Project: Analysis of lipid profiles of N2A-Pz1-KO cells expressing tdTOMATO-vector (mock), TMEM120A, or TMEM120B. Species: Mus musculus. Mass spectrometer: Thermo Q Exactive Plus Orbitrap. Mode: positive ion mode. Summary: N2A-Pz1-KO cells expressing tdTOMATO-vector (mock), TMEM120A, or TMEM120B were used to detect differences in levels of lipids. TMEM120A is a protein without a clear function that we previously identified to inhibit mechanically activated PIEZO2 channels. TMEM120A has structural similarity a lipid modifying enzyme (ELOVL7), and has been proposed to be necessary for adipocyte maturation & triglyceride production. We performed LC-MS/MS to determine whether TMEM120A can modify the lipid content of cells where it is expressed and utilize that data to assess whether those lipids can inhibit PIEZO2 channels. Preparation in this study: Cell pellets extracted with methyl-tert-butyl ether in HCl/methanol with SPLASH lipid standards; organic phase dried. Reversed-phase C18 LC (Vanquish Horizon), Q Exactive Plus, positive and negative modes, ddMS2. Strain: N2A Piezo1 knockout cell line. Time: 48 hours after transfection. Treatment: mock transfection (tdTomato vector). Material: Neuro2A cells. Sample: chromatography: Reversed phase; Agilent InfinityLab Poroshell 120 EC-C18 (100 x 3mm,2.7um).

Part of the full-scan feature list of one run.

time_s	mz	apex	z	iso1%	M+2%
906	656.6179	5.7e5	-	-	-
906	371.3576	1.2e5	-	-	-
906	712.6804	1.1e5	-	-	-
906	310.3099	9.7e4	-	-	-
906	968.8217	8.1e4	-	-	-
906	656.6552	7.8e4	-	-	-
906	673.5733	2.2e5	-	-	-
906	664.6592	1.6e5	-	-	-
906	625.5762	1.4e5	-	-	-
906	664.6017	1.3e5	-	-	-
906	648.5616	1.1e5	-	-	-
906	729.6786	8.4e4	-	-	-
906	602.5221	7.7e4	-	-	-
907	648.6070	6.2e5	-	-	-
907	656.5814	5.3e5	1	40	-
907	670.6699	2.4e5	1	49	-
907	787.6841	1.7e5	-	-	-
907	818.6977	1.6e5	-	-	-
907	558.5089	9.8e4	-	-	-
907	640.6971	8.4e4	-	-	-
907	464.3730	7.5e4	-	-	-
907	591.5703	6.5e5	1	40	12
907	625.9677	1.8e5	-	-	-
907	684.6855	8.8e4	-	-	-
907	719.5768	8.1e4	-	-	-
907	682.6697	7.5e4	-	-	-
908	620.5758	2.9e5	1	61	-
908	967.8189	1.1e5	-	-	-
908	726.6960	1.1e5	-	-	-
908	886.7250	4.5e5	-	-	-
908	924.7409	3.2e5	1	59	-
908	674.5772	1.1e5	-	-	-
908	730.6548	9.4e4	-	-	-
908	676.6235	8.2e4	-	-	-
908	710.7013	8.2e4	-	-	-
909	860.7092	2.2e5	1	62	-
909	817.6862	1.0e5	-	-	-
909	854.6973	8.2e4	-	-	-
909	696.6855	1.7e5	1	49	-
909	577.5376	7.7e4	-	-	-
